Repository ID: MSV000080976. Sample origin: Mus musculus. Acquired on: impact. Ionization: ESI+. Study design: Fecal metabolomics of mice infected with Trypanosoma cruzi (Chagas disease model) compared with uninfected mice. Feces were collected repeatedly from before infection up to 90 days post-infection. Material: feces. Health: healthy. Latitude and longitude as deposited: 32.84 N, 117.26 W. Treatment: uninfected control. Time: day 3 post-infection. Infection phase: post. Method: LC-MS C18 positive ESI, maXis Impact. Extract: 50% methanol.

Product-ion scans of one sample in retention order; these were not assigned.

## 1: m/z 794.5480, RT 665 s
| m/z | rel. int. |
|---|---|
| 779.859 | 100 |
| 716.155 | 88 |
| 716.490 | 83 |
| 716.815 | 56 |
| 765.194 | 53 |
| 554.369 | 48 |
| 780.526 | 43 |
| 467.309 | 40 |
| 730.827 | 40 |
| 780.181 | 38 |
| 389.245 | 37 |
| 380.246 | 36 |
| 621.409 | 34 |
| 667.799 | 34 |
| 668.128 | 34 |
| 313.203 | 33 |
| 525.351 | 33 |
| 756.515 | 33 |
| 371.243 | 32 |
| 583.380 | 32 |
| 679.451 | 32 |
| 723.472 | 32 |

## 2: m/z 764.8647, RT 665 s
| m/z | rel. int. |
|---|---|
| 762.002 | 100 |
| 716.479 | 99 |
| 761.758 | 95 |
| 716.155 | 94 |
| 716.819 | 73 |
| 745.833 | 70 |
| 761.513 | 69 |
| 762.513 | 62 |
| 761.179 | 61 |
| 762.271 | 59 |
| 701.479 | 46 |
| 739.472 | 37 |
| 762.226 | 34 |
| 761.460 | 33 |
| 438.789 | 31 |
| 511.322 | 30 |
| 701.808 | 30 |
| 667.454 | 29 |
| 87.047 | 28 |
| 402.261 | 27 |
| 668.127 | 27 |
| 761.845 | 27 |

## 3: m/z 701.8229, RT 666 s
| m/z | rel. int. |
|---|---|
| 699.224 | 100 |
| 447.292 | 90 |
| 460.300 | 88 |
| 431.277 | 81 |
| 438.288 | 73 |
| 679.454 | 71 |
| 402.260 | 66 |
| 433.275 | 62 |
| 389.249 | 61 |
| 698.976 | 61 |
| 699.722 | 61 |
| 665.443 | 61 |
| 409.266 | 60 |
| 496.334 | 58 |
| 117.094 | 57 |
| 699.467 | 56 |
| 549.356 | 54 |
| 563.374 | 54 |
| 489.322 | 52 |
| 467.312 | 50 |
| 576.392 | 50 |
| 547.361 | 50 |

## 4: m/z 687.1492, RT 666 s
| m/z | rel. int. |
|---|---|
| 667.454 | 100 |
| 667.789 | 88 |
| 668.122 | 52 |
| 685.449 | 27 |
| 668.449 | 26 |
| 467.311 | 23 |
| 117.095 | 22 |
| 409.270 | 21 |
| 505.337 | 20 |
| 175.135 | 19 |
| 671.190 | 16 |
| 186.125 | 14 |
| 496.830 | 14 |
| 447.297 | 13 |
| 380.245 | 13 |
| 670.940 | 13 |
| 496.327 | 13 |
| 554.368 | 13 |
| 612.418 | 13 |
| 409.768 | 12 |
| 438.789 | 11 |
| 671.441 | 11 |

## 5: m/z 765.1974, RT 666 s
| m/z | rel. int. |
|---|---|
| 761.761 | 100 |
| 716.154 | 78 |
| 762.009 | 65 |
| 716.815 | 60 |
| 716.488 | 60 |
| 762.508 | 57 |
| 762.260 | 43 |
| 395.259 | 40 |
| 621.409 | 40 |
| 701.807 | 39 |
| 99.084 | 34 |
| 446.287 | 33 |
| 496.325 | 30 |
| 761.513 | 27 |
| 526.840 | 26 |
| 564.382 | 25 |
| 750.160 | 25 |
| 503.321 | 24 |
| 627.410 | 24 |
| 157.125 | 24 |
| 701.472 | 24 |
| 737.500 | 23 |

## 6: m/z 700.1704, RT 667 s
| m/z | rel. int. |
|---|---|
| 696.961 | 100 |
| 696.705 | 95 |
| 697.208 | 76 |
| 697.474 | 51 |
| 447.294 | 36 |
| 489.317 | 32 |
| 696.458 | 30 |
| 431.280 | 29 |
| 460.301 | 29 |
| 696.805 | 29 |
| 505.334 | 27 |
| 679.461 | 26 |
| 438.287 | 24 |
| 175.134 | 24 |
| 549.356 | 24 |
| 433.273 | 23 |
| 697.134 | 22 |
| 665.441 | 22 |
| 389.247 | 22 |
| 467.304 | 22 |
| 431.782 | 21 |
| 373.243 | 21 |

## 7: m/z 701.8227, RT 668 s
| m/z | rel. int. |
|---|---|
| 402.263 | 100 |
| 460.303 | 93 |
| 431.281 | 91 |
| 447.290 | 85 |
| 438.288 | 85 |
| 389.249 | 77 |
| 621.413 | 75 |
| 409.263 | 75 |
| 467.308 | 72 |
| 699.470 | 66 |
| 665.443 | 66 |
| 607.403 | 60 |
| 547.364 | 58 |
| 525.348 | 57 |
| 505.332 | 56 |
| 373.237 | 56 |
| 679.459 | 53 |
| 699.722 | 50 |
| 460.804 | 46 |

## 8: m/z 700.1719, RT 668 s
| m/z | rel. int. |
|---|---|
| 696.958 | 100 |
| 696.708 | 86 |
| 697.211 | 55 |
| 696.457 | 32 |
| 697.467 | 29 |
| 438.285 | 23 |
| 496.331 | 20 |
| 117.095 | 20 |
| 402.261 | 19 |
| 431.279 | 18 |
| 679.460 | 17 |
| 157.126 | 17 |
| 489.320 | 17 |
| 460.300 | 17 |
| 175.136 | 17 |
| 697.134 | 16 |
| 409.271 | 16 |
| 375.234 | 15 |
| 351.224 | 15 |
| 447.290 | 15 |
| 607.400 | 15 |
| 389.253 | 15 |

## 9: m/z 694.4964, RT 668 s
| m/z | rel. int. |
|---|---|
| 692.467 | 100 |
| 692.216 | 97 |
| 691.965 | 96 |
| 692.714 | 79 |
| 692.963 | 62 |
| 431.280 | 53 |
| 409.268 | 44 |
| 402.261 | 38 |
| 467.306 | 36 |
| 489.321 | 35 |
| 380.247 | 31 |
| 525.350 | 31 |
| 373.241 | 30 |
| 518.343 | 29 |
| 438.287 | 29 |
| 496.327 | 28 |
| 460.304 | 26 |
| 447.293 | 25 |
| 409.769 | 25 |
| 505.331 | 25 |
| 489.818 | 22 |
| 549.358 | 21 |

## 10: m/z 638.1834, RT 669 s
| m/z | rel. int. |
|---|---|
| 584.388 | 100 |
| 366.223 | 82 |
| 526.341 | 82 |
| 635.394 | 78 |
| 133.089 | 74 |
| 541.361 | 72 |
| 634.907 | 71 |
| 489.317 | 70 |
| 177.115 | 68 |
| 490.310 | 61 |
| 599.391 | 59 |

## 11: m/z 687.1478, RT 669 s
| m/z | rel. int. |
|---|---|
| 685.452 | 100 |
| 438.288 | 67 |
| 389.252 | 56 |
| 679.455 | 54 |
| 409.269 | 53 |
| 467.311 | 52 |
| 447.291 | 46 |
| 667.789 | 44 |
| 621.418 | 42 |
| 563.378 | 42 |
| 505.330 | 38 |
| 667.455 | 37 |
| 525.349 | 37 |
| 186.127 | 32 |
| 438.790 | 31 |
| 117.095 | 30 |
| 496.332 | 29 |
| 175.136 | 26 |
| 380.242 | 26 |
| 583.395 | 24 |
| 409.769 | 22 |
| 496.832 | 22 |

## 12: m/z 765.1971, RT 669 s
| m/z | rel. int. |
|---|---|
| 762.013 | 100 |
| 750.512 | 92 |
| 686.799 | 87 |
| 716.483 | 87 |
| 468.300 | 87 |
| 563.384 | 84 |
| 761.506 | 81 |
| 505.332 | 80 |
| 701.477 | 80 |
| 761.766 | 75 |
| 526.339 | 73 |
| 762.263 | 69 |
| 438.285 | 69 |
| 702.135 | 67 |
| 701.820 | 63 |
| 467.312 | 62 |
| 352.218 | 56 |
| 389.246 | 55 |
| 467.812 | 53 |
| 380.753 | 53 |
| 380.243 | 52 |
| 554.367 | 51 |

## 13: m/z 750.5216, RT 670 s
| m/z | rel. int. |
|---|---|
| 702.144 | 100 |
| 701.814 | 57 |
| 701.482 | 56 |
| 747.003 | 54 |
| 707.970 | 43 |
| 504.331 | 41 |
| 730.831 | 41 |
| 409.770 | 38 |
| 746.762 | 37 |
| 511.838 | 34 |
| 591.395 | 34 |
| 175.137 | 33 |
| 731.172 | 33 |
| 747.251 | 33 |
| 686.794 | 32 |
| 438.287 | 32 |
| 709.456 | 31 |
| 737.492 | 31 |
| 409.269 | 31 |
| 475.306 | 28 |
| 453.802 | 28 |
| 707.474 | 28 |

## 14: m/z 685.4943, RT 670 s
| m/z | rel. int. |
|---|---|
| 682.461 | 100 |
| 467.309 | 49 |
| 682.803 | 44 |
| 438.289 | 42 |
| 447.292 | 41 |
| 682.129 | 40 |
| 409.266 | 40 |
| 505.335 | 40 |
| 682.199 | 39 |
| 563.378 | 39 |
| 679.458 | 38 |
| 389.254 | 35 |
| 380.246 | 32 |
| 681.950 | 32 |
| 621.418 | 31 |
| 496.332 | 27 |
| 683.132 | 24 |
| 525.353 | 23 |
| 175.135 | 21 |
| 667.456 | 19 |
| 313.199 | 19 |
| 467.810 | 19 |

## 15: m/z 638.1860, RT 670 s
| m/z | rel. int. |
|---|---|
| 635.410 | 100 |
| 226.957 | 88 |
| 554.381 | 74 |
| 547.367 | 71 |
| 108.090 | 64 |

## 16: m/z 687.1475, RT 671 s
| m/z | rel. int. |
|---|---|
| 685.454 | 100 |
| 438.290 | 58 |
| 447.292 | 52 |
| 467.309 | 45 |
| 621.413 | 42 |
| 409.267 | 42 |
| 496.329 | 42 |
| 389.251 | 38 |
| 679.458 | 38 |
| 563.377 | 32 |
| 380.249 | 30 |
| 505.333 | 30 |
| 525.351 | 26 |
| 496.834 | 21 |
| 175.135 | 21 |
| 438.792 | 20 |
| 313.200 | 19 |
| 351.227 | 19 |
| 554.372 | 19 |

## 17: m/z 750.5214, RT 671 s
| m/z | rel. int. |
|---|---|
| 701.813 | 100 |
| 701.474 | 83 |
| 737.499 | 55 |
| 687.134 | 53 |
| 417.263 | 52 |
| 446.286 | 41 |
| 475.298 | 41 |
| 707.969 | 40 |
| 117.095 | 38 |
| 504.328 | 38 |
| 679.460 | 37 |
| 563.376 | 37 |
| 702.145 | 36 |
| 505.326 | 35 |
| 475.807 | 34 |
| 496.323 | 33 |
| 511.333 | 33 |
| 409.772 | 33 |
| 467.813 | 33 |
| 748.175 | 33 |
| 380.247 | 31 |
| 165.102 | 31 |

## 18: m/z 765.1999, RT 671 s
| m/z | rel. int. |
|---|---|
| 762.014 | 100 |
| 687.469 | 84 |
| 686.807 | 82 |
| 750.514 | 79 |
| 701.470 | 74 |
| 701.813 | 72 |
| 496.329 | 66 |
| 439.279 | 65 |
| 750.172 | 64 |
| 687.140 | 60 |
| 438.290 | 58 |
| 702.143 | 57 |
| 497.318 | 56 |
| 621.414 | 51 |
| 460.302 | 48 |
| 613.410 | 45 |
| 750.845 | 45 |
| 410.256 | 45 |
| 737.500 | 44 |
| 761.763 | 42 |
| 584.389 | 41 |
| 115.080 | 41 |

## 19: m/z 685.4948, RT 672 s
| m/z | rel. int. |
|---|---|
| 447.295 | 100 |
| 409.268 | 92 |
| 438.289 | 91 |
| 467.308 | 82 |
| 505.334 | 80 |
| 389.252 | 77 |
| 496.334 | 77 |
| 621.415 | 77 |
| 679.459 | 77 |
| 682.460 | 69 |
| 563.374 | 65 |
| 380.246 | 54 |
| 682.803 | 46 |
| 682.199 | 46 |
| 681.950 | 44 |
| 525.354 | 41 |
| 409.772 | 40 |
| 682.132 | 39 |
| 467.811 | 39 |
| 683.131 | 38 |
| 117.094 | 38 |
| 157.125 | 36 |

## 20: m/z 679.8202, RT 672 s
| m/z | rel. int. |
|---|---|
| 438.290 | 100 |
| 380.248 | 69 |
| 467.309 | 66 |
| 447.291 | 65 |
| 409.268 | 63 |
| 496.328 | 54 |
| 389.252 | 45 |
| 525.351 | 45 |
| 438.791 | 43 |
| 505.331 | 39 |
| 467.814 | 39 |
| 117.096 | 33 |
| 677.456 | 33 |
| 554.371 | 33 |
| 380.747 | 31 |
| 351.226 | 29 |
| 157.106 | 27 |
| 175.135 | 27 |
| 563.374 | 26 |
| 525.853 | 25 |
| 409.771 | 25 |
| 313.203 | 24 |

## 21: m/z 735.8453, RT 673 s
| m/z | rel. int. |
|---|---|
| 687.136 | 100 |
| 686.804 | 74 |
| 687.470 | 51 |
| 716.484 | 42 |
| 716.152 | 39 |
| 716.815 | 25 |
| 117.094 | 22 |
| 409.273 | 21 |
| 718.731 | 21 |
| 424.275 | 19 |
| 482.312 | 19 |
| 447.297 | 19 |
| 175.139 | 19 |
| 733.172 | 19 |
| 732.821 | 19 |
| 438.288 | 18 |
| 453.296 | 18 |
| 505.334 | 17 |
| 718.966 | 16 |
| 132.107 | 16 |
| 366.236 | 16 |
| 687.803 | 16 |

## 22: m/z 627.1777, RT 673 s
| m/z | rel. int. |
|---|---|
| 624.955 | 100 |
| 624.449 | 91 |
| 625.459 | 77 |
| 216.929 | 56 |
| 232.130 | 49 |
| 623.907 | 48 |

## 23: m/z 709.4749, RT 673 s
| m/z | rel. int. |
|---|---|
| 687.137 | 100 |
| 686.802 | 84 |
| 687.473 | 71 |
| 687.805 | 30 |
| 707.717 | 28 |
| 707.970 | 26 |
| 707.466 | 22 |
| 688.137 | 14 |
| 706.486 | 5 |
| 707.142 | 5 |
| 706.817 | 4 |
| 709.479 | 4 |
| 706.142 | 3 |
| 705.814 | 3 |
| 692.219 | 3 |

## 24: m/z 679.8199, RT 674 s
| m/z | rel. int. |
|---|---|
| 438.288 | 100 |
| 467.309 | 92 |
| 409.269 | 86 |
| 496.332 | 84 |
| 380.246 | 71 |
| 447.295 | 66 |
| 389.250 | 55 |
| 467.812 | 55 |
| 117.095 | 48 |
| 525.353 | 47 |
| 313.200 | 44 |
| 175.137 | 38 |
| 438.789 | 38 |
| 496.831 | 37 |
| 380.751 | 36 |
| 409.767 | 36 |
| 505.331 | 34 |
| 525.852 | 33 |
| 621.420 | 31 |
| 186.128 | 29 |
| 554.369 | 28 |
| 351.226 | 27 |

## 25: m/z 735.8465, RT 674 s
| m/z | rel. int. |
|---|---|
| 735.836 | 100 |
| 687.136 | 4 |
| 686.806 | 3 |
| 687.473 | 2 |
| 687.808 | 2 |
| 453.295 | 1 |
| 482.313 | 1 |
| 511.332 | 1 |
| 380.247 | 1 |
| 186.129 | 1 |
| 733.235 | 1 |
| 716.144 | 1 |
| 438.291 | 1 |
| 447.289 | 1 |
| 554.365 | 1 |
| 696.708 | 1 |
| 733.489 | 1 |
| 651.427 | 1 |
| 496.836 | 1 |
| 395.256 | 1 |
| 732.163 | 1 |
| 496.327 | 1 |

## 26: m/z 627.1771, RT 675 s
| m/z | rel. int. |
|---|---|
| 627.170 | 100 |
| 624.959 | 4 |
| 625.314 | 4 |
| 625.441 | 4 |
| 158.966 | 3 |
| 624.444 | 3 |

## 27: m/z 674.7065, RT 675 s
| m/z | rel. int. |
|---|---|
| 674.699 | 100 |
| 409.266 | 16 |
| 467.310 | 13 |
| 671.444 | 13 |
| 447.291 | 11 |
| 496.329 | 11 |
| 117.094 | 11 |
| 438.288 | 11 |
| 108.090 | 10 |
| 380.248 | 10 |
| 505.336 | 10 |
| 389.255 | 10 |
| 233.179 | 9 |
| 438.794 | 8 |
| 621.418 | 8 |
| 175.136 | 7 |
| 157.124 | 7 |
| 525.347 | 7 |
| 563.375 | 7 |
| 671.199 | 7 |
| 331.211 | 7 |
| 670.946 | 6 |

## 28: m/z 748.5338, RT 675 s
| m/z | rel. int. |
|---|---|
| 745.502 | 100 |
| 745.170 | 92 |
| 744.832 | 59 |
| 745.836 | 44 |
| 446.294 | 42 |
| 409.265 | 41 |
| 746.177 | 41 |
| 686.801 | 38 |
| 504.322 | 37 |
| 621.416 | 36 |
| 746.507 | 31 |
| 447.291 | 30 |
| 687.477 | 29 |
| 388.247 | 28 |
| 117.096 | 27 |
| 703.472 | 27 |
| 747.015 | 26 |
| 389.248 | 24 |
| 482.311 | 24 |
| 563.372 | 24 |
| 687.141 | 23 |
| 405.245 | 22 |

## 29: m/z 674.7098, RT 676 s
| m/z | rel. int. |
|---|---|
| 674.702 | 100 |
| 409.267 | 10 |
| 447.294 | 10 |
| 117.096 | 10 |
| 389.252 | 9 |
| 380.250 | 8 |
| 108.090 | 7 |
| 496.330 | 7 |
| 438.289 | 7 |
| 671.198 | 7 |
| 621.414 | 6 |
| 467.311 | 6 |
| 563.376 | 5 |
| 505.335 | 5 |
| 525.356 | 5 |
| 525.860 | 4 |
| 331.211 | 4 |
| 157.126 | 4 |
| 438.789 | 4 |
| 671.697 | 4 |
| 583.392 | 4 |
| 175.134 | 4 |

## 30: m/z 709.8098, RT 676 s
| m/z | rel. int. |
|---|---|
| 687.137 | 100 |
| 686.804 | 80 |
| 687.473 | 71 |
| 687.807 | 37 |
| 707.718 | 19 |
| 688.143 | 15 |
| 707.469 | 15 |
| 707.970 | 11 |
| 706.483 | 9 |
| 706.153 | 7 |
| 706.824 | 7 |
| 708.226 | 7 |
| 707.152 | 5 |
| 688.474 | 4 |
| 692.462 | 3 |

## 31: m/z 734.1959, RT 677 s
| m/z | rel. int. |
|---|---|
| 686.800 | 100 |
| 687.139 | 96 |
| 687.479 | 65 |
| 730.826 | 46 |
| 511.333 | 46 |
| 713.979 | 45 |
| 679.460 | 42 |
| 540.359 | 41 |
| 482.315 | 38 |
| 380.248 | 38 |
| 687.806 | 37 |
| 447.292 | 37 |
| 731.828 | 36 |
| 453.292 | 36 |
| 157.105 | 35 |
| 395.254 | 35 |
| 731.504 | 35 |
| 563.375 | 34 |
| 496.329 | 32 |
| 409.269 | 31 |
| 477.308 | 30 |
| 482.814 | 28 |

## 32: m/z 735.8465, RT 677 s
| m/z | rel. int. |
|---|---|
| 735.836 | 100 |
| 687.139 | 2 |
| 733.232 | 1 |
| 686.805 | 1 |
| 733.491 | 1 |
| 732.987 | 1 |
| 389.252 | 1 |
| 438.284 | 1 |
| 687.472 | 1 |
| 482.315 | 1 |
| 679.459 | 1 |
| 395.256 | 1 |
| 467.319 | 1 |
| 453.294 | 1 |
| 540.358 | 1 |
| 380.250 | 1 |
| 409.269 | 1 |
| 447.289 | 1 |
| 709.474 | 1 |
| 395.751 | 1 |
| 621.411 | 1 |
| 569.379 | 1 |

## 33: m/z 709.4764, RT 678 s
| m/z | rel. int. |
|---|---|
| 687.138 | 100 |
| 686.805 | 88 |
| 687.472 | 75 |
| 687.806 | 36 |
| 706.485 | 35 |
| 706.152 | 25 |
| 706.817 | 18 |
| 707.472 | 17 |
| 707.718 | 17 |
| 705.818 | 14 |
| 707.969 | 13 |
| 688.141 | 13 |
| 707.156 | 7 |
| 696.717 | 3 |

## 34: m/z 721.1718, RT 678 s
| m/z | rel. int. |
|---|---|
| 701.811 | 100 |
| 701.479 | 85 |
| 702.147 | 54 |
| 718.475 | 35 |
| 718.980 | 35 |
| 718.721 | 33 |
| 703.476 | 26 |
| 719.490 | 22 |
| 438.792 | 17 |
| 702.492 | 17 |
| 703.220 | 16 |
| 703.723 | 16 |
| 108.090 | 16 |
| 707.470 | 16 |
| 525.353 | 15 |
| 467.309 | 15 |
| 719.227 | 14 |
| 409.267 | 14 |
| 460.302 | 14 |
| 703.983 | 14 |
| 718.228 | 14 |
| 132.107 | 13 |

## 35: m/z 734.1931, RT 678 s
| m/z | rel. int. |
|---|---|
| 687.135 | 100 |
| 686.803 | 84 |
| 687.464 | 60 |
| 467.311 | 40 |
| 409.267 | 37 |
| 505.337 | 36 |
| 730.830 | 32 |
| 511.335 | 30 |
| 482.317 | 29 |
| 453.296 | 28 |
| 731.159 | 28 |
| 424.272 | 26 |
| 380.251 | 26 |
| 447.295 | 26 |
| 563.374 | 25 |
| 157.125 | 25 |
| 402.262 | 22 |
| 482.815 | 22 |
| 419.261 | 21 |
| 431.286 | 21 |
| 540.859 | 21 |
| 453.798 | 21 |

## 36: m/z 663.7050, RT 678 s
| m/z | rel. int. |
|---|---|
| 660.184 | 100 |
| 660.436 | 98 |
| 660.689 | 74 |
| 570.868 | 42 |
| 504.325 | 40 |
| 661.453 | 40 |
| 504.828 | 33 |
| 380.249 | 32 |
| 497.314 | 32 |
| 659.926 | 30 |
| 453.797 | 29 |
| 345.220 | 29 |
| 649.440 | 28 |
| 388.243 | 26 |
| 661.192 | 26 |

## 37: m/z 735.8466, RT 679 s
| m/z | rel. int. |
|---|---|
| 735.837 | 100 |
| 733.489 | 1 |
| 467.308 | 1 |
| 687.135 | 1 |
| 732.982 | 1 |
| 733.234 | 1 |
| 686.801 | 1 |
| 511.331 | 1 |
| 438.285 | 1 |
| 409.269 | 1 |
| 453.296 | 1 |
| 687.469 | 1 |
| 117.096 | 1 |
| 733.734 | 1 |
| 447.293 | 1 |
| 424.272 | 1 |
| 366.230 | 1 |
| 395.249 | 1 |
| 380.248 | 1 |
| 496.332 | 1 |
| 540.362 | 1 |
| 419.266 | 1 |

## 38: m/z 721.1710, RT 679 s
| m/z | rel. int. |
|---|---|
| 721.162 | 100 |
| 701.483 | 3 |
| 701.813 | 3 |
| 718.724 | 2 |
| 702.141 | 2 |
| 703.482 | 2 |
| 718.976 | 2 |
| 719.485 | 2 |
| 447.301 | 2 |
| 703.224 | 2 |
| 719.232 | 2 |
| 175.134 | 2 |
| 702.476 | 1 |
| 703.728 | 1 |
| 380.251 | 1 |
| 438.291 | 1 |
| 717.491 | 1 |
| 438.794 | 1 |
| 117.095 | 1 |
| 547.370 | 1 |
| 702.972 | 1 |
| 679.456 | 1 |

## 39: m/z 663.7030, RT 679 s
| m/z | rel. int. |
|---|---|
| 660.439 | 100 |
| 660.183 | 79 |
| 661.455 | 40 |
| 660.687 | 36 |
| 117.096 | 35 |
| 467.310 | 30 |
| 453.286 | 28 |
| 555.362 | 28 |
| 599.409 | 23 |
| 391.231 | 23 |
| 226.956 | 23 |
| 504.328 | 22 |
| 338.203 | 22 |
| 645.446 | 21 |

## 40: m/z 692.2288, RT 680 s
| m/z | rel. int. |
|---|---|
| 692.221 | 100 |
| 688.475 | 36 |
| 674.705 | 22 |
| 688.815 | 19 |
| 674.950 | 17 |
| 674.451 | 17 |
| 675.204 | 12 |
| 688.145 | 9 |
| 675.450 | 7 |
| 688.721 | 6 |
| 689.464 | 6 |
| 431.279 | 4 |
| 490.319 | 4 |
| 447.305 | 4 |
| 689.212 | 4 |
| 689.157 | 4 |
| 688.981 | 3 |
| 438.796 | 3 |
| 687.801 | 3 |
| 117.097 | 3 |
| 438.293 | 3 |
| 226.956 | 3 |

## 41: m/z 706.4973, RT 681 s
| m/z | rel. int. |
|---|---|
| 687.139 | 100 |
| 686.803 | 90 |
| 703.225 | 69 |
| 687.472 | 54 |
| 703.476 | 46 |
| 702.973 | 30 |
| 703.727 | 27 |
| 687.806 | 24 |
| 703.974 | 16 |
| 688.139 | 10 |
| 702.817 | 9 |
| 704.231 | 8 |
| 692.220 | 7 |
| 691.962 | 6 |
| 685.957 | 5 |
| 704.474 | 4 |
| 380.250 | 4 |
| 505.341 | 4 |
| 686.462 | 4 |
| 692.716 | 4 |
| 467.816 | 4 |
| 389.246 | 4 |

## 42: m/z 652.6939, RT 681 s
| m/z | rel. int. |
|---|---|
| 652.685 | 100 |
| 649.444 | 6 |
| 649.686 | 5 |
| 649.185 | 4 |
| 649.949 | 3 |
| 584.381 | 2 |
| 591.388 | 2 |
| 468.297 | 2 |
| 176.070 | 2 |

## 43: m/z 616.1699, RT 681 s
| m/z | rel. int. |
|---|---|
| 616.162 | 100 |
| 243.943 | 4 |

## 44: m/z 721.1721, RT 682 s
| m/z | rel. int. |
|---|---|
| 721.161 | 100 |
| 489.326 | 1 |
| 467.307 | 1 |
| 402.264 | 1 |
| 460.310 | 1 |
| 518.349 | 1 |
| 563.379 | 1 |
| 703.477 | 1 |
| 679.465 | 1 |
| 373.241 | 1 |
| 621.427 | 1 |
| 496.329 | 1 |
| 380.249 | 1 |
| 702.150 | 1 |
| 447.292 | 1 |
| 718.480 | 1 |
| 409.269 | 1 |
| 717.982 | 1 |
| 719.235 | 1 |
| 717.756 | 1 |
| 576.389 | 1 |
| 505.330 | 1 |

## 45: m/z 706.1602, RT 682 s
| m/z | rel. int. |
|---|---|
| 706.151 | 100 |
| 687.139 | 18 |
| 703.226 | 17 |
| 686.804 | 15 |
| 703.480 | 14 |
| 702.973 | 12 |
| 703.728 | 11 |
| 687.474 | 10 |
| 703.980 | 5 |
| 687.808 | 5 |
| 704.222 | 4 |
| 702.484 | 3 |
| 702.813 | 2 |
| 692.223 | 2 |
| 679.458 | 2 |
| 389.257 | 2 |
| 467.308 | 1 |
| 496.830 | 1 |
| 117.096 | 1 |
| 704.468 | 1 |
| 685.699 | 1 |
| 447.296 | 1 |

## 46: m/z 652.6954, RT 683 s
| m/z | rel. int. |
|---|---|
| 652.687 | 100 |
| 649.430 | 6 |
| 649.183 | 5 |
| 388.243 | 2 |
| 374.232 | 2 |
| 496.329 | 1 |
| 649.949 | 1 |
| 650.429 | 1 |
| 628.423 | 1 |
| 638.179 | 1 |
| 117.095 | 1 |
| 410.265 | 1 |
| 417.767 | 1 |

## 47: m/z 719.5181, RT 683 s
| m/z | rel. int. |
|---|---|
| 460.304 | 100 |
| 431.279 | 66 |
| 716.482 | 58 |
| 389.253 | 53 |
| 716.153 | 52 |
| 117.095 | 51 |
| 702.977 | 51 |
| 489.320 | 49 |
| 447.292 | 48 |
| 703.224 | 47 |
| 547.873 | 45 |
| 402.265 | 45 |
| 716.823 | 43 |
| 563.375 | 43 |
| 518.340 | 40 |
| 467.313 | 38 |
| 607.396 | 38 |
| 717.758 | 37 |
| 491.319 | 36 |
| 496.335 | 36 |
| 505.331 | 36 |
| 549.355 | 36 |

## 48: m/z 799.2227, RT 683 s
| m/z | rel. int. |
|---|---|
| 721.149 | 100 |
| 735.830 | 84 |
| 438.294 | 72 |
| 735.502 | 71 |
| 737.498 | 69 |
| 721.483 | 64 |
| 467.311 | 62 |
| 577.382 | 52 |
| 438.795 | 51 |
| 525.347 | 50 |
| 795.551 | 50 |
| 750.525 | 48 |
| 583.399 | 48 |
| 380.247 | 47 |
| 784.535 | 45 |
| 725.491 | 44 |
| 447.290 | 41 |
| 409.264 | 39 |
| 410.263 | 37 |
| 497.834 | 37 |

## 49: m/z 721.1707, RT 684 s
| m/z | rel. int. |
|---|---|
| 721.161 | 100 |
| 402.262 | 1 |
| 460.302 | 1 |
| 489.326 | 1 |
| 409.267 | 1 |
| 433.278 | 1 |
| 447.295 | 1 |
| 679.463 | 1 |
| 438.290 | 1 |
| 467.309 | 1 |
| 389.255 | 1 |
| 496.326 | 1 |
| 703.476 | 1 |
| 117.096 | 1 |
| 665.444 | 1 |
| 518.847 | 1 |
| 621.416 | 1 |
| 380.252 | 1 |
| 402.764 | 1 |
| 431.281 | 1 |
| 491.321 | 1 |

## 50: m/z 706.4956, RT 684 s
| m/z | rel. int. |
|---|---|
| 706.486 | 100 |
| 703.474 | 7 |
| 686.805 | 5 |
| 687.137 | 5 |
| 703.225 | 5 |
| 702.981 | 4 |
| 687.472 | 4 |
| 703.727 | 4 |
| 703.976 | 2 |
| 438.289 | 2 |
| 679.458 | 2 |
| 467.310 | 1 |
| 380.247 | 1 |
| 409.266 | 1 |
| 687.808 | 1 |
| 621.419 | 1 |
| 496.331 | 1 |
| 496.829 | 1 |
| 563.376 | 1 |
| 692.228 | 1 |
| 438.788 | 1 |
| 704.227 | 1 |

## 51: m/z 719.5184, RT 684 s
| m/z | rel. int. |
|---|---|
| 402.266 | 100 |
| 717.485 | 86 |
| 679.463 | 73 |
| 716.499 | 72 |
| 489.315 | 66 |
| 460.306 | 64 |
| 117.094 | 63 |
| 549.362 | 62 |
| 409.270 | 61 |
| 717.743 | 60 |
| 431.283 | 59 |
| 447.292 | 59 |
| 409.775 | 54 |
| 717.149 | 53 |
| 438.291 | 52 |
| 389.251 | 52 |
| 496.328 | 51 |
| 702.975 | 50 |
| 467.312 | 49 |
| 716.818 | 48 |
| 433.278 | 46 |
| 717.987 | 45 |

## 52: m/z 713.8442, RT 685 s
| m/z | rel. int. |
|---|---|
| 711.475 | 100 |
| 711.223 | 95 |
| 710.973 | 60 |
| 711.728 | 54 |
| 460.302 | 31 |
| 711.970 | 31 |
| 496.329 | 22 |
| 687.468 | 22 |
| 687.804 | 18 |
| 438.291 | 16 |
| 409.267 | 16 |
| 489.321 | 15 |
| 117.096 | 14 |
| 467.813 | 13 |
| 380.251 | 13 |
| 375.235 | 12 |
| 431.281 | 12 |
| 460.807 | 12 |
| 491.324 | 12 |
| 389.255 | 11 |
| 518.340 | 11 |
| 467.313 | 11 |

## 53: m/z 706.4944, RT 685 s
| m/z | rel. int. |
|---|---|
| 706.486 | 100 |
| 703.477 | 3 |
| 703.224 | 3 |
| 703.727 | 2 |
| 686.806 | 2 |
| 702.980 | 2 |
| 687.142 | 2 |
| 703.978 | 1 |
| 447.292 | 1 |
| 687.470 | 1 |
| 438.289 | 1 |
| 621.415 | 1 |
| 409.272 | 1 |
| 467.310 | 1 |
| 679.460 | 1 |
| 525.349 | 1 |
| 496.334 | 1 |
| 389.253 | 1 |
| 563.377 | 1 |
| 380.249 | 1 |
| 438.794 | 1 |
| 505.331 | 1 |

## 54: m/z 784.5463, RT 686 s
| m/z | rel. int. |
|---|---|
| 735.834 | 100 |
| 720.829 | 68 |
| 735.509 | 68 |
| 721.156 | 63 |
| 706.486 | 57 |
| 736.172 | 53 |
| 706.153 | 51 |
| 99.086 | 47 |
| 175.135 | 45 |
| 410.257 | 43 |
| 467.312 | 43 |
| 496.323 | 41 |
| 783.026 | 40 |
| 526.346 | 40 |
| 555.351 | 38 |
| 468.310 | 33 |
| 117.096 | 31 |
| 505.335 | 31 |
| 583.891 | 31 |
| 769.521 | 31 |
| 409.260 | 30 |
| 439.790 | 30 |

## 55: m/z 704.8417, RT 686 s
| m/z | rel. int. |
|---|---|
| 703.228 | 100 |
| 702.975 | 59 |
| 701.814 | 43 |
| 701.473 | 35 |
| 702.148 | 28 |
| 702.478 | 26 |
| 447.295 | 25 |
| 621.419 | 24 |
| 687.136 | 24 |
| 496.334 | 23 |
| 438.291 | 22 |
| 409.266 | 22 |
| 467.313 | 21 |
| 686.801 | 21 |
| 389.254 | 20 |
| 525.348 | 19 |
| 679.458 | 18 |
| 685.702 | 16 |
| 380.244 | 16 |
| 505.334 | 15 |
| 351.230 | 15 |
| 175.138 | 15 |

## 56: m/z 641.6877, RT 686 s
| m/z | rel. int. |
|---|---|
| 641.679 | 100 |
| 638.170 | 3 |
| 424.272 | 2 |
| 639.417 | 2 |
| 453.300 | 2 |
| 577.370 | 2 |
| 482.313 | 2 |
| 638.685 | 2 |
| 461.300 | 2 |
| 511.332 | 2 |
| 525.854 | 2 |
| 216.929 | 1 |
| 639.101 | 1 |

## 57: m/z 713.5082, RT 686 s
| m/z | rel. int. |
|---|---|
| 711.474 | 100 |
| 711.223 | 98 |
| 710.972 | 78 |
| 711.727 | 55 |
| 711.978 | 29 |
| 409.271 | 15 |
| 467.315 | 15 |
| 402.260 | 14 |
| 687.142 | 13 |
| 547.361 | 12 |
| 711.820 | 11 |
| 687.473 | 11 |
| 438.788 | 11 |
| 433.279 | 10 |
| 460.305 | 10 |
| 489.325 | 9 |
| 431.280 | 9 |
| 621.425 | 9 |
| 438.289 | 9 |
| 447.298 | 9 |
| 518.348 | 9 |
| 375.239 | 8 |

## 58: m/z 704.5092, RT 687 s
| m/z | rel. int. |
|---|---|
| 702.975 | 100 |
| 438.291 | 80 |
| 467.313 | 72 |
| 701.811 | 66 |
| 701.476 | 59 |
| 702.144 | 59 |
| 447.296 | 54 |
| 409.270 | 46 |
| 380.245 | 45 |
| 505.337 | 45 |
| 621.413 | 43 |
| 496.330 | 42 |
| 117.094 | 41 |
| 679.458 | 39 |
| 496.829 | 38 |
| 389.251 | 38 |
| 438.793 | 37 |
| 525.351 | 35 |
| 525.857 | 31 |
| 700.964 | 31 |
| 467.814 | 30 |
| 409.773 | 29 |

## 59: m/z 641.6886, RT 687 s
| m/z | rel. int. |
|---|---|
| 641.681 | 100 |
| 639.424 | 2 |
| 638.688 | 2 |
| 638.178 | 2 |
| 395.250 | 2 |

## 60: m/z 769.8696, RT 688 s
| m/z | rel. int. |
|---|---|
| 769.861 | 100 |
| 721.494 | 3 |
| 720.825 | 3 |
| 721.155 | 2 |
| 706.477 | 1 |
| 504.332 | 1 |
| 721.837 | 1 |
| 389.248 | 1 |
| 563.383 | 1 |
| 706.145 | 1 |
| 737.505 | 1 |
| 496.326 | 1 |
| 547.362 | 1 |
| 117.095 | 1 |
| 533.348 | 1 |
| 767.522 | 1 |
| 750.859 | 1 |
| 753.494 | 1 |
| 447.300 | 1 |
| 554.359 | 1 |
| 679.460 | 1 |
| 728.735 | 1 |

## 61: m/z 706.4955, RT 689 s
| m/z | rel. int. |
|---|---|
| 706.486 | 100 |
| 496.333 | 1 |
| 467.312 | 1 |
| 438.290 | 1 |
| 703.478 | 1 |
| 447.296 | 1 |
| 409.270 | 1 |
| 703.225 | 1 |
| 679.461 | 1 |
| 380.248 | 1 |
| 389.251 | 1 |
| 702.975 | 1 |
| 621.421 | 1 |
| 525.353 | 1 |
| 554.376 | 1 |
| 438.791 | 1 |
| 505.334 | 1 |
| 409.772 | 1 |
| 563.375 | 1 |
| 703.726 | 1 |
| 117.095 | 1 |
| 467.811 | 1 |

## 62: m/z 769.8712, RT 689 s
| m/z | rel. int. |
|---|---|
| 706.486 | 100 |
| 721.165 | 65 |
| 721.488 | 64 |
| 504.324 | 50 |
| 706.154 | 44 |
| 467.308 | 42 |
| 706.814 | 37 |
| 417.268 | 32 |
| 679.463 | 31 |
| 720.830 | 29 |
| 533.854 | 29 |
| 496.334 | 28 |
| 446.291 | 28 |
| 753.492 | 26 |
| 117.095 | 25 |
| 482.318 | 24 |
| 737.513 | 24 |
| 233.181 | 24 |
| 475.308 | 24 |
| 447.297 | 23 |
| 621.420 | 23 |
| 504.838 | 23 |

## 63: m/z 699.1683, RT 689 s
| m/z | rel. int. |
|---|---|
| 409.271 | 100 |
| 438.292 | 85 |
| 467.311 | 85 |
| 496.331 | 70 |
| 447.296 | 64 |
| 380.250 | 63 |
| 525.352 | 62 |
| 389.254 | 54 |
| 467.811 | 47 |
| 438.793 | 46 |
| 505.337 | 40 |
| 696.708 | 39 |
| 679.457 | 37 |
| 117.095 | 37 |
| 696.461 | 35 |
| 175.137 | 34 |
| 525.857 | 31 |
| 371.242 | 31 |
| 554.372 | 30 |
| 409.770 | 30 |
| 496.836 | 29 |
| 157.109 | 28 |
